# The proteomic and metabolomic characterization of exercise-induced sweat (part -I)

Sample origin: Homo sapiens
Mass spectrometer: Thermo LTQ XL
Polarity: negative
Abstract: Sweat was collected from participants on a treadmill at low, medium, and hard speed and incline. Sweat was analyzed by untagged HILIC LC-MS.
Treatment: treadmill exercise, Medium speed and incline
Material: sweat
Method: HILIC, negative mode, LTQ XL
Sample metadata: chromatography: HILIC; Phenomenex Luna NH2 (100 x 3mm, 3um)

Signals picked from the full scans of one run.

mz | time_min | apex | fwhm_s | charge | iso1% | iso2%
128.960 | 2.85 | 2.6e4 | 5 | - | - | -
133.015 | 2.91 | 3.8e4 | 3 | - | - | -
100.961 | 2.92 | 5.2e4 | 14 | - | - | -
279.060 | 2.94 | 8.2e4 | 6 | - | - | -
257.079 | 2.95 | 6.7e5 | 6 | 1 | 11 | -
186.814 | 2.95 | 3.6e4 | 1 | - | - | -
130.040 | 2.95 | 1.3e5 | 3 | - | - | -
340.107 | 2.96 | 6.2e4 | 13 | - | - | -
196.023 | 2.96 | 7.1e4 | 7 | - | - | -
128.036 | 2.97 | 2.0e7 | 6 | 1 | 5 | -
174.041 | 2.97 | 7.2e5 | 5 | - | - | -
134.049 | 2.97 | 7.2e4 | 7 | - | - | -
175.045 | 2.98 | 5.5e4 | 4 | - | - | -
164.012 | 2.99 | 9.4e4 | 11 | - | - | -
229.084 | 3.06 | 2.7e4 | 3 | - | - | -
247.041 | 3.08 | 8.6e4 | 5 | - | - | -
249.038 | 3.09 | 3.9e4 | 3 | - | - | -
137.105 | 3.10 | 2.0e4 | 1 | - | - | -
193.055 | 3.12 | 3.3e4 | 6 | - | - | -
186.818 | 3.21 | 3.4e4 | 3 | - | - | -
193.054 | 3.21 | 3.1e4 | 1 | - | - | -
128.960 | 3.22 | 3.4e4 | 3 | - | - | -
129.056 | 3.23 | 2.6e4 | 3 | - | - | -
174.041 | 3.24 | 3.3e4 | 4 | - | - | -
128.960 | 3.25 | 2.8e4 | 3 | - | - | -
129.039 | 3.32 | 3.0e4 | 6 | - | - | -
186.809 | 3.34 | 2.6e4 | 2 | - | - | -
174.042 | 3.35 | 2.4e4 | 2 | - | - | -
249.038 | 3.37 | 2.9e4 | 1 | - | - | -
129.056 | 3.38 | 3.2e4 | 6 | - | - | -
128.960 | 3.39 | 3.1e4 | 4 | - | - | -
249.037 | 3.42 | 2.7e4 | 2 | - | - | -
257.070 | 3.44 | 8.2e4 | 8 | - | - | -
247.042 | 3.44 | 5.5e4 | 10 | - | - | -
193.054 | 3.44 | 4.7e4 | 9 | - | - | -
186.792 | 3.44 | 2.3e4 | 2 | - | - | -
154.058 | 3.48 | 7.8e4 | 6 | - | - | -
247.040 | 3.61 | 2.9e4 | 1 | - | - | -
100.961 | 3.66 | 5.4e4 | 8 | - | - | -
129.056 | 3.66 | 2.7e4 | 4 | - | - | -
247.041 | 3.66 | 4.3e4 | 3 | - | - | -
186.814 | 3.67 | 2.6e4 | 1 | - | - | -
186.802 | 3.69 | 3.5e4 | 2 | - | - | -
257.070 | 3.70 | 8.2e4 | 5 | - | - | -
193.055 | 3.71 | 4.6e4 | 6 | - | - | -
137.036 | 3.77 | 4.6e4 | 12 | - | - | -
186.823 | 3.79 | 2.1e4 | 1 | - | - | -
118.931 | 3.82 | 3.1e4 | 2 | - | - | -
137.036 | 3.90 | 3.0e4 | 2 | - | - | -
128.960 | 3.92 | 3.6e6 | 25 | - | - | -
380.845 | 3.92 | 5.2e4 | 1 | - | - | -
118.931 | 3.92 | 2.5e4 | 1 | - | - | -
215.068 | 3.93 | 4.3e4 | 4 | - | - | -
130.958 | 3.96 | 2.6e5 | 22 | - | - | -
296.883 | 4.02 | 1.3e5 | 16 | - | - | -
129.963 | 4.03 | 9.2e4 | 20 | - | - | -
212.921 | 4.04 | 2.6e5 | 21 | - | - | -
214.920 | 4.06 | 4.6e4 | 14 | - | - | -
118.931 | 4.06 | 2.8e4 | 7 | - | - | -
137.036 | 4.07 | 3.1e4 | 5 | - | - | -
380.846 | 4.09 | 3.7e4 | 2 | - | - | -
186.818 | 4.16 | 3.1e4 | 2 | - | - | -
274.055 | 4.21 | 5.2e4 | 7 | - | - | -
129.056 | 4.23 | 2.3e4 | 2 | - | - | -
264.028 | 4.26 | 2.6e4 | 3 | - | - | -
186.805 | 4.27 | 3.2e4 | 4 | - | - | -
129.055 | 4.31 | 2.5e4 | 2 | - | - | -
186.795 | 4.33 | 3.0e4 | 1 | - | - | -
137.036 | 4.41 | 2.7e4 | 1 | - | - | -
212.922 | 4.42 | 2.6e4 | 1 | - | - | -
186.808 | 4.43 | 3.1e4 | 2 | - | - | -
257.070 | 4.46 | 2.6e4 | 1 | - | - | -
137.036 | 4.53 | 2.1e4 | 1 | - | - | -
196.948 | 4.57 | 3.4e4 | 2 | - | - | -
186.808 | 4.58 | 2.9e4 | 2 | - | - | -
102.957 | 4.60 | 3.7e4 | 4 | - | - | -
112.996 | 4.63 | 8.5e4 | 3 | - | - | -
113.989 | 4.64 | 3.1e5 | 16 | - | - | -
248.961 | 4.66 | 1.2e6 | 15 | 1 | 6 | -
157.012 | 4.66 | 8.4e4 | 16 | - | - | -
316.948 | 4.67 | 5.3e5 | 15 | - | - | -
137.011 | 4.67 | 4.2e4 | 2 | - | - | -
112.986 | 4.68 | 1.3e7 | 18 | - | - | -
128.036 | 4.68 | 3.0e4 | 2 | - | - | -
180.973 | 4.69 | 1.8e6 | 16 | - | - | -
520.911 | 4.70 | 9.5e4 | 11 | - | - | -
181.977 | 4.70 | 6.3e4 | 14 | - | - | -
384.936 | 4.72 | 2.5e5 | 13 | - | - | -
114.990 | 4.73 | 1.1e5 | 16 | - | - | -
452.923 | 4.75 | 1.7e5 | 13 | - | - | -
128.035 | 4.82 | 3.7e4 | 2 | - | - | -
112.974 | 4.83 | 3.7e4 | 2 | - | - | -
186.810 | 4.83 | 3.4e4 | 2 | - | - | -
128.036 | 4.89 | 3.6e4 | 1 | - | - | -
128.036 | 4.95 | 2.1e4 | 1 | - | - | -
186.784 | 4.97 | 1.9e4 | 1 | - | - | -
186.803 | 5.03 | 2.8e4 | 1 | - | - | -
128.036 | 5.05 | 2.8e4 | 3 | - | - | -
128.960 | 5.11 | 1.0e5 | 24 | - | - | -
128.036 | 5.16 | 5.0e4 | 4 | - | - | -
129.057 | 5.23 | 3.6e4 | 3 | - | - | -
129.056 | 5.27 | 2.4e4 | 1 | - | - | -
186.821 | 5.28 | 2.5e4 | 1 | - | - | -
186.806 | 5.28 | 2.8e4 | 2 | - | - | -
129.056 | 5.33 | 2.5e4 | 3 | - | - | -
121.030 | 5.39 | 2.1e4 | 3 | - | - | -
129.056 | 5.42 | 3.5e4 | 3 | - | - | -
113.990 | 5.42 | 2.4e4 | 2 | - | - | -
128.036 | 5.45 | 3.1e4 | 4 | - | - | -
257.070 | 5.48 | 8.0e4 | 5 | - | - | -
193.054 | 5.49 | 4.3e4 | 6 | - | - | -
118.051 | 5.50 | 2.3e5 | 6 | - | - | -
248.960 | 5.50 | 3.7e4 | 4 | - | - | -
123.062 | 5.51 | 1.3e5 | 5 | - | - | -
186.804 | 5.52 | 3.7e4 | 2 | - | - | -
113.989 | 5.52 | 3.1e4 | 1 | - | - | -
129.057 | 5.52 | 3.0e4 | 5 | - | - | -
186.809 | 5.57 | 3.0e4 | 3 | - | - | -
186.803 | 5.60 | 3.1e4 | 2 | - | - | -
121.030 | 5.63 | 2.6e4 | 2 | - | - | -
180.974 | 5.66 | 2.9e4 | 1 | - | - | -
186.799 | 5.69 | 3.6e4 | 1 | - | - | -
180.973 | 5.72 | 3.0e4 | 4 | - | - | -
129.056 | 5.74 | 2.8e4 | 5 | - | - | -
231.060 | 5.78 | 5.6e4 | 5 | - | - | -
172.023 | 5.79 | 1.4e5 | 6 | - | - | -
186.806 | 5.79 | 2.8e4 | 1 | - | - | -
131.047 | 5.82 | 2.0e5 | 3 | - | - | -
150.041 | 5.82 | 3.8e4 | 5 | - | - | -
104.036 | 5.82 | 2.7e6 | 5 | 1 | 3 | -
108.043 | 5.82 | 2.8e5 | 5 | - | - | -
145.063 | 5.85 | 3.1e4 | 3 | - | - | -
129.056 | 5.85 | 3.4e4 | 2 | - | - | -
186.804 | 5.85 | 2.8e4 | 1 | - | - | -
128.036 | 5.92 | 3.8e4 | 10 | - | - | -
257.069 | 5.94 | 3.9e4 | 5 | - | - | -
121.030 | 5.95 | 3.0e4 | 1 | - | - | -
121.030 | 6.06 | 3.1e4 | 5 | - | - | -
129.057 | 6.06 | 2.9e4 | 4 | - | - | -
121.030 | 6.14 | 2.6e4 | 3 | - | - | -
128.036 | 6.17 | 2.4e4 | 3 | - | - | -
186.815 | 6.18 | 2.9e4 | 1 | - | - | -
129.056 | 6.22 | 3.2e4 | 1 | - | - | -
123.062 | 6.25 | 3.6e4 | 2 | - | - | -
121.030 | 6.28 | 2.7e4 | 2 | - | - | -
174.089 | 6.33 | 2.0e6 | 3 | - | - | -
349.185 | 6.33 | 1.1e5 | 2 | - | - | -
131.083 | 6.33 | 1.6e5 | 3 | - | - | -
220.095 | 6.33 | 9.7e4 | 2 | - | - | -
242.076 | 6.33 | 5.9e4 | 3 | - | - | -
175.093 | 6.34 | 1.2e5 | 3 | - | - | -
129.056 | 6.35 | 2.2e4 | 3 | - | - | -
108.043 | 6.38 | 2.0e4 | 1 | - | - | -
123.062 | 6.38 | 3.4e4 | 3 | - | - | -
129.056 | 6.39 | 2.8e4 | 3 | - | - | -
175.073 | 6.41 | 4.7e4 | 3 | - | - | -
123.062 | 6.44 | 3.8e4 | 4 | - | - | -
166.015 | 6.44 | 2.4e4 | 3 | - | - | -
191.020 | 6.46 | 7.6e4 | 2 | - | - | -
152.060 | 6.47 | 1.9e6 | 2 | - | - | -
146.046 | 6.47 | 1.8e6 | 2 | 1 | 5 | -
128.036 | 6.47 | 1.6e5 | 2 | - | - | -
134.050 | 6.47 | 1.2e5 | 2 | - | - | -
151.057 | 6.47 | 8.0e4 | 2 | - | - | -
121.029 | 6.52 | 2.2e4 | 2 | - | - | -
309.132 | 6.53 | 2.8e4 | 1 | - | - | -
129.056 | 6.53 | 3.0e4 | 4 | - | - | -
154.063 | 6.54 | 1.2e6 | 5 | 1 | 7 | -
318.143 | 6.54 | 4.2e4 | 2 | - | - | -
222.050 | 6.55 | 3.3e4 | 4 | - | - | -
162.071 | 6.55 | 3.7e4 | 4 | - | - | -
163.074 | 6.55 | 5.8e5 | 5 | - | - | -
137.041 | 6.61 | 1.6e6 | 3 | - | - | -
132.031 | 6.61 | 1.3e6 | 3 | 1 | 5 | -
136.039 | 6.61 | 5.3e4 | 1 | - | - | -
135.030 | 6.61 | 6.0e4 | 26 | - | - | -
123.061 | 6.65 | 3.2e4 | 6 | - | - | -
161.057 | 6.66 | 8.0e4 | 2 | - | - | -
131.047 | 6.66 | 4.5e4 | 1 | - | - | -
129.056 | 6.67 | 3.5e4 | 11 | - | - | -
186.787 | 6.68 | 2.3e4 | 2 | - | - | -
186.803 | 6.69 | 3.2e4 | 2 | - | - | -
121.030 | 6.70 | 3.0e4 | 4 | - | - | -
247.094 | 6.71 | 3.8e4 | 1 | - | - | -
194.928 | 6.74 | 4.3e5 | 2 | - | - | -
196.923 | 6.74 | 4.1e4 | 1 | - | - | -
186.796 | 6.75 | 2.3e4 | 1 | - | - | -
121.030 | 6.75 | 2.2e4 | 4 | - | - | -
191.020 | 6.77 | 4.6e4 | 1 | - | - | -
128.960 | 6.81 | 4.3e4 | 22 | - | - | -
128.036 | 6.83 | 3.4e4 | 4 | - | - | -
203.068 | 6.83 | 4.2e4 | 1 | - | - | -
233.079 | 6.85 | 3.7e4 | 2 | - | - | -
121.030 | 6.85 | 3.0e4 | 4 | - | - | -
129.056 | 6.86 | 3.0e4 | 4 | - | - | -
109.041 | 6.90 | 1.9e4 | 2 | - | - | -
121.030 | 6.93 | 2.6e4 | 2 | - | - | -
166.014 | 6.96 | 2.2e4 | 2 | - | - | -
123.061 | 6.98 | 2.3e4 | 2 | - | - | -
163.074 | 7.00 | 2.1e4 | 2 | - | - | -
